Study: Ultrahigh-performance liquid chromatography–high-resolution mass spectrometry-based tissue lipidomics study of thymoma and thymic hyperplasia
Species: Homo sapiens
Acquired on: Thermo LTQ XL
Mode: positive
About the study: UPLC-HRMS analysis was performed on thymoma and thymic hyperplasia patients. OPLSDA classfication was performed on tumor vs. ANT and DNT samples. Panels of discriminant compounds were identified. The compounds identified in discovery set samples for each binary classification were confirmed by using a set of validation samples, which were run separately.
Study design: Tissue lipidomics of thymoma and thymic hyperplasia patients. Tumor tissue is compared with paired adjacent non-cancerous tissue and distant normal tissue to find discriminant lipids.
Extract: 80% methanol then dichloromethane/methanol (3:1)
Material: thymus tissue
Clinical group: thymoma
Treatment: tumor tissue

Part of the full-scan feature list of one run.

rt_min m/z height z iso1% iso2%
7.79 196.843 3.7e4 - - -
7.79 784.487 3.3e4 - - -
7.81 784.390 1.7e4 - - -
7.82 810.640 9.6e4 1 54 -
7.82 810.556 8.8e4 - - -
7.82 810.650 4.6e4 1 40 -
7.82 810.519 2.8e4 1 74 -
7.82 811.654 2.5e4 - - -
7.82 778.537 2.2e4 - - -
7.82 810.734 1.5e4 - - -
7.82 746.603 1.5e4 - - -
7.82 198.729 1.4e4 - - -
7.84 810.537 3.1e4 1 66 -
7.84 810.498 2.6e4 - - -
7.84 810.711 2.6e4 1 58 -
7.84 198.726 2.5e4 - - -
7.84 202.652 2.3e4 - - -
7.84 774.604 1.9e4 1 55 -
7.84 810.479 1.7e4 1 64 -
7.84 767.595 1.2e4 - - -
7.84 810.469 1.2e4 - - -
7.84 202.903 1.2e4 - - -
7.85 810.694 2.0e4 1 43 -
7.87 811.578 4.9e4 1 25 -
7.87 814.608 2.6e4 - - -
7.87 794.893 1.5e4 - - -
7.87 601.496 1.4e4 - - -
7.87 575.468 1.3e4 - - -
7.87 282.279 1.3e4 - - -
7.87 779.541 1.3e4 - - -
7.88 810.564 7.5e4 1 54 16
7.88 810.631 7.3e4 - - -
7.88 811.644 3.6e4 - - -
7.88 811.551 1.9e4 - - -
7.88 810.705 1.9e4 - - -
7.88 601.484 1.5e4 - - -
7.88 810.487 1.5e4 1 70 -
7.90 716.556 8.7e4 1 43 -
7.90 832.580 1.9e4 - - -
7.90 710.570 1.6e4 - - -
7.90 588.544 1.6e4 - - -
7.90 746.539 1.3e4 - - -
7.91 813.562 2.9e4 - - -
7.91 638.213 2.4e4 1 44 -
7.93 614.175 2.8e4 - - -
7.93 816.570 2.8e4 1 59 -
7.94 784.555 6.2e4 1 50 -
7.94 606.507 2.0e4 1 35 -
7.94 198.721 2.0e4 - - -
7.94 907.610 1.4e4 - - -
7.94 610.160 1.2e4 - - -
7.96 840.561 3.8e4 - - -
7.97 562.528 2.8e4 1 47 -
7.97 768.655 2.0e4 1 48 -
7.99 818.602 7.6e4 1 45 -
7.99 768.627 5.4e4 - - -
7.99 882.593 4.0e4 1 26 -
7.99 800.555 2.5e4 1 46 16
8.00 836.655 1.7e4 - - -
8.02 192.150 1.5e4 - - -
8.03 769.570 4.0e4 - - -
8.03 794.705 2.0e4 - - -
8.03 807.633 1.6e4 1 50 -
8.03 198.731 1.2e4 - - -
8.05 794.674 3.0e4 - - -
8.07 768.616 8.3e4 1 47 -
8.07 836.592 3.2e4 - - -
8.07 836.643 2.9e4 1 41 -
8.07 632.523 2.8e4 1 41 -
8.07 836.579 2.7e4 1 36 -
8.07 769.634 2.3e4 - - -
8.07 768.472 1.2e4 - - -
8.08 792.573 1.1e5 - - -
8.08 795.573 4.2e4 - - -
8.08 198.654 2.3e4 - - -
8.08 836.660 1.3e4 1 58 -
8.10 818.566 3.8e4 1 39 -
8.10 768.545 3.4e4 - - -
8.10 702.586 2.2e4 - - -
8.10 768.667 1.8e4 - - -
8.10 770.571 1.4e4 - - -
8.11 502.291 1.0e5 1 23 -
8.11 196.848 2.7e4 - - -
8.11 794.696 2.4e4 1 26 -
8.11 198.728 1.6e4 - - -
8.11 795.678 1.6e4 - - -
8.11 794.904 1.4e4 - - -
8.13 793.575 4.6e4 - - -
8.13 794.520 2.8e4 1 59 -
8.13 311.013 2.6e4 - - -
8.13 794.474 1.3e4 - - -
8.14 794.557 4.5e4 1 34 -
8.14 823.624 1.3e4 - - -
8.16 814.558 3.1e4 - - -
8.16 826.556 2.4e4 1 52 -
8.16 111.091 2.1e4 - - -
8.16 816.585 1.6e4 - - -
8.17 794.540 3.1e4 1 55 -
8.22 568.564 1.1e5 1 33 -
8.23 198.721 1.6e4 - - -
8.25 708.553 4.9e4 1 50 16
8.25 834.464 1.2e4 - - -
8.26 834.677 2.9e4 1 66 -
8.26 810.674 2.3e4 1 53 -
8.26 844.601 1.6e4 - - -
8.26 835.680 1.5e4 - - -
8.26 820.642 1.4e4 - - -
8.26 811.537 1.3e4 - - -
8.28 837.635 3.4e4 1 48 -
8.29 810.638 4.9e4 - - -
8.29 835.559 3.3e4 - - -
8.29 810.521 2.8e4 1 46 -
8.29 835.656 2.5e4 - - -
8.29 810.686 2.1e4 - - -
8.29 724.598 1.3e4 - - -
8.31 724.489 3.0e4 - - -
8.31 837.595 2.7e4 1 45 -
8.31 811.654 1.5e4 - - -
8.31 791.551 1.5e4 - - -
8.31 745.546 1.4e4 - - -
8.32 822.624 5.9e4 1 18 -
8.32 208.652 2.1e4 - - -
8.32 202.652 1.6e4 - - -
8.32 835.708 1.2e4 - - -
8.32 603.507 1.2e4 - - -
8.34 198.723 2.2e4 - - -
8.34 640.550 1.7e4 - - -
8.34 846.633 1.7e4 - - -
8.34 706.514 1.4e4 - - -
8.34 746.507 1.2e4 - - -
8.35 311.330 1.1e5 1 18 -
8.35 269.284 3.8e4 1 23 -
8.35 196.841 3.8e4 - - -
8.35 834.531 3.3e4 1 46 -
8.35 810.533 2.7e4 - - -
8.35 810.660 2.4e4 - - -
8.35 810.704 1.5e4 - - -
8.35 794.885 1.5e4 - - -
8.35 810.495 1.4e4 - - -
8.35 811.683 1.3e4 - - -
8.37 680.451 3.2e4 - - -
8.37 834.549 3.0e4 - - -
8.37 811.573 2.9e4 - - -
8.37 810.549 2.2e4 - - -
8.37 814.610 2.2e4 - - -
8.38 810.627 7.4e4 1 49 -
8.38 835.636 4.8e4 - - -
8.38 725.554 2.8e4 - - -
8.38 708.536 2.4e4 - - -
8.38 750.569 2.4e4 - - -
8.38 750.517 2.2e4 - - -
8.38 708.480 1.9e4 - - -
8.38 834.718 1.7e4 - - -
8.38 810.487 1.3e4 - - -
8.40 708.492 2.5e4 - - -
8.40 552.303 1.4e4 - - -
8.40 429.173 1.4e4 - - -
8.41 780.587 3.1e4 - - -
8.41 834.652 2.3e4 - - -
8.41 198.729 2.0e4 - - -
8.41 608.377 1.6e4 - - -
8.41 801.618 1.2e4 - - -
8.43 196.839 3.4e4 - - -
8.43 764.571 2.1e4 - - -
8.43 607.375 2.0e4 - - -
8.44 582.507 3.6e4 1 29 -
8.44 680.507 2.6e4 1 45 -
8.44 724.474 1.8e4 - - -
8.44 810.531 1.7e4 - - -
8.44 865.638 1.2e4 - - -
8.46 736.541 1.1e5 1 39 16
8.46 711.520 3.7e4 1 14 -
8.46 551.299 3.1e4 - - -
8.46 495.242 1.6e4 - - -
8.46 744.615 1.2e4 - - -
8.47 800.616 3.5e4 - - -
8.47 198.725 2.1e4 - - -
8.47 750.577 1.6e4 - - -
8.47 844.618 1.5e4 1 49 -
8.47 104.070 1.2e4 - - -
8.47 765.575 1.2e4 - - -
8.49 839.621 3.8e4 1 19 -
8.49 604.579 2.0e4 - - -
8.49 836.668 1.6e4 - - -
8.49 794.896 1.5e4 - - -
8.50 121.122 1.2e5 1 4 -
8.50 750.588 1.7e4 - - -
8.50 836.546 1.5e4 1 63 -
8.50 724.478 1.4e4 - - -
8.52 930.603 4.6e4 1 72 -
8.52 196.843 2.9e4 - - -
8.52 806.602 1.7e4 - - -
8.52 704.522 1.3e4 - - -
8.52 274.274 1.3e4 - - -
8.52 495.235 1.2e4 - - -
8.53 686.570 1.2e5 1 37 10
8.53 792.587 1.1e5 1 44 -
8.53 171.149 1.9e4 - - -
8.53 708.547 1.8e4 - - -
8.55 684.555 1.1e5 1 36 -
8.55 780.551 3.3e4 1 51 -
8.55 719.605 2.5e4 1 64 -
8.55 934.633 2.2e4 1 55 -
8.55 495.226 2.0e4 - - -
8.55 680.516 1.7e4 1 39 -
8.55 708.482 1.3e4 - - -
8.55 607.365 1.3e4 - - -
8.55 889.575 1.2e4 1 73 -
8.56 100.736 8.7e4 - - -
8.56 177.033 5.1e4 - - -
8.56 100.847 3.8e4 - - -
8.56 770.640 1.4e4 - - -
8.56 730.537 1.2e4 - - -
8.58 102.127 1.3e5 - - -
8.58 712.586 3.4e4 1 39 -
8.58 102.091 3.0e4 - - -
8.58 384.346 1.8e4 - - -
8.58 912.643 1.8e4 1 72 -
8.58 836.591 1.2e4 - - -
8.59 636.554 1.8e4 1 31 -
8.61 237.091 8.5e4 - - -
8.61 113.107 7.4e4 - - -
8.61 608.523 7.2e4 1 35 -
8.61 174.160 2.6e4 - - -
8.61 115.122 2.5e4 - - -
8.61 818.566 2.3e4 - - -
8.62 184.073 1.5e4 - - -
8.62 429.403 1.3e4 - - -
8.64 706.537 4.3e4 1 30 -
8.64 1121.085 3.4e4 1 87 41
8.64 560.499 1.9e4 - - -
8.65 1098.010 1.8e4 1 68 -
8.65 819.569 1.2e4 - - -
8.65 139.122 1.2e4 - - -
8.67 794.567 6.7e4 - - -
8.67 704.558 1.6e4 - - -
8.68 782.602 1.3e4 - - -
8.70 796.619 2.6e4 1 39 -
8.71 795.569 3.7e4 - - -
8.71 734.807 2.3e4 - - -
8.71 538.482 1.8e4 - - -
8.71 734.918 1.3e4 2 129 -
8.71 736.519 1.3e4 - - -
8.71 522.511 1.2e4 - - -
8.71 538.474 1.2e4 - - -
8.73 781.590 1.5e4 - - -
8.74 734.644 8.5e4 - - -
8.74 734.494 7.8e4 1 51 19
8.74 734.394 2.2e4 3 151 -
8.74 734.873 2.1e4 2 71 -
8.74 734.322 1.9e4 2 115 -
8.74 183.770 1.8e4 - - -
8.74 734.277 1.8e4 2 123 -
8.74 735.268 1.8e4 - - -
8.76 734.626 1.1e5 - - -
8.76 734.663 8.1e4 1 40 -
8.76 734.469 7.3e4 1 43 21
8.76 734.680 6.7e4 1 37 -
8.76 183.645 5.8e4 2 14 -
8.76 734.454 5.0e4 1 50 -
8.76 735.471 3.3e4 1 46 -
8.76 183.895 2.7e4 - - -
8.76 734.860 2.7e4 - - -
8.76 163.128 2.7e4 - - -
8.76 761.703 2.4e4 - - -
8.76 753.561 2.3e4 - - -
8.76 734.298 1.9e4 2 129 -
8.76 736.510 1.8e4 - - -
8.76 824.612 1.8e4 1 69 -
8.76 734.204 1.6e4 - - -
8.76 734.979 1.4e4 - - -
8.76 850.535 1.4e4 - - -
8.77 196.840 4.1e4 - - -
8.77 198.721 2.6e4 - - -
8.77 163.239 1.9e4 - - -
8.77 735.415 1.7e4 - - -
8.77 538.544 1.7e4 - - -
8.77 735.184 1.5e4 2 114 -
8.79 760.725 4.5e4 - - -
8.79 760.437 4.1e4 - - -
8.79 186.854 3.6e4 - - -
8.79 735.434 2.9e4 - - -
8.79 198.716 2.7e4 - - -
8.79 186.976 1.6e4 - - -
8.79 734.251 1.3e4 - - -
8.80 760.518 1.1e5 1 46 -
8.80 760.669 6.7e4 1 43 -
8.80 752.557 5.9e4 - - -
8.80 283.741 4.2e4 - - -
8.80 738.578 4.1e4 1 26 -
8.80 726.543 3.1e4 - - -
8.80 735.448 2.5e4 - - -
8.80 734.310 2.2e4 2 95 -
8.80 734.962 1.9e4 2 136 -
8.80 965.645 1.8e4 - - -
8.80 736.889 1.6e4 - - -
8.80 762.649 1.5e4 - - -
8.80 800.602 1.5e4 - - -
8.80 241.413 1.3e4 - - -
8.82 166.019 1.2e5 - - -
8.82 166.131 8.4e4 - - -
8.82 196.842 5.1e4 - - -
8.82 429.177 2.2e4 - - -
8.82 734.860 2.1e4 - - -
8.82 166.241 1.8e4 - - -
8.82 618.014 1.6e4 - - -
8.82 766.350 1.3e4 - - -
8.83 735.603 1.3e5 1 23 30
8.83 736.598 4.0e4 - - -
8.83 760.372 3.1e4 - - -
8.83 734.763 3.1e4 - - -
8.83 198.726 2.6e4 - - -
8.83 734.823 2.4e4 - - -
8.83 760.312 2.2e4 2 72 -
8.83 734.333 2.1e4 2 127 -
8.83 734.907 1.7e4 - - -
8.85 761.681 3.8e4 - - -
8.85 760.415 3.7e4 - - -
8.85 736.621 2.0e4 - - -
8.85 734.793 2.0e4 - - -
8.85 186.983 1.6e4 - - -
8.85 763.333 1.5e4 - - -
8.86 760.638 1.3e5 - - -
8.86 761.663 3.5e4 - - -
8.86 762.638 2.4e4 1 31 -
8.86 763.027 2.2e4 - - -
8.86 735.456 2.1e4 - - -
8.86 429.165 2.1e4 - - -
8.86 734.754 2.1e4 - - -
8.86 196.845 1.7e4 - - -
8.86 734.342 1.6e4 - - -
8.86 617.996 1.6e4 - - -
8.86 761.074 1.3e4 - - -
8.86 734.245 1.3e4 - - -
8.88 760.678 8.7e4 1 48 -
8.88 760.500 6.9e4 1 59 20
8.88 760.473 6.3e4 1 64 -
8.88 196.842 5.3e4 - - -
8.88 762.554 4.3e4 - - -
8.88 169.021 4.3e4 - - -
8.88 168.909 3.9e4 - - -
8.88 760.398 3.0e4 - - -
8.88 794.880 2.5e4 - - -
8.88 762.892 1.4e4 - - -
8.88 760.990 1.4e4 - - -
8.88 760.078 1.2e4 - - -
8.89 734.672 3.7e4 - - -
8.89 700.527 3.6e4 1 45 -
8.89 198.722 3.5e4 - - -
8.89 760.359 3.3e4 1 59 -
8.89 190.399 2.8e4 - - -
8.89 760.241 1.9e4 1 55 -
8.89 876.551 1.5e4 - - -
8.89 754.885 1.3e4 - - -
8.91 190.148 6.8e4 - - -
8.91 760.799 3.4e4 1 54 -
8.91 760.381 2.9e4 1 57 -
8.91 735.625 2.7e4 - - -
8.91 760.328 2.3e4 2 110 -
8.91 760.910 2.3e4 2 90 -
8.91 760.279 2.0e4 2 120 -
8.91 761.049 1.7e4 3 96 -
8.91 241.407 1.4e4 - - -
8.92 735.550 5.8e4 - - -
8.92 168.910 5.3e4 - - -
8.92 198.719 3.1e4 - - -
8.92 760.818 2.8e4 - - -
8.92 760.339 2.6e4 2 100 -
8.92 760.963 2.0e4 3 74 -
8.92 761.011 1.7e4 - - -
8.92 761.159 1.5e4 - - -
8.92 761.129 1.5e4 - - -
8.92 282.279 1.2e4 - - -
8.93 760.689 8.8e4 - - -
8.93 763.609 4.9e4 - - -
8.93 760.767 2.9e4 2 61 -
8.93 760.389 2.9e4 3 153 -
8.93 190.274 2.8e4 - - -
8.93 761.202 1.7e4 - - -
8.93 762.528 1.6e4 - - -
8.95 760.303 2.3e4 1 70 -
8.95 760.912 2.1e4 2 100 -
8.95 760.248 1.8e4 - - -
8.95 760.979 1.6e4 3 98 -
8.95 760.201 1.5e4 - - -
8.95 198.728 1.5e4 - - -
8.95 760.176 1.4e4 - - -
8.96 760.648 1.3e5 1 46 16
8.96 761.554 1.2e5 - - -
8.96 761.627 1.0e5 - - -
8.96 760.507 8.4e4 - - -
8.96 764.593 6.0e4 - - -
8.96 760.703 5.5e4 1 47 21
8.96 196.839 5.0e4 - - -
8.96 760.784 3.1e4 2 53 -
8.96 761.705 2.7e4 - - -
8.96 760.874 2.7e4 2 56 -
8.96 734.497 2.5e4 - - -
8.96 760.848 2.5e4 2 50 -
8.96 760.955 2.1e4 3 77 -
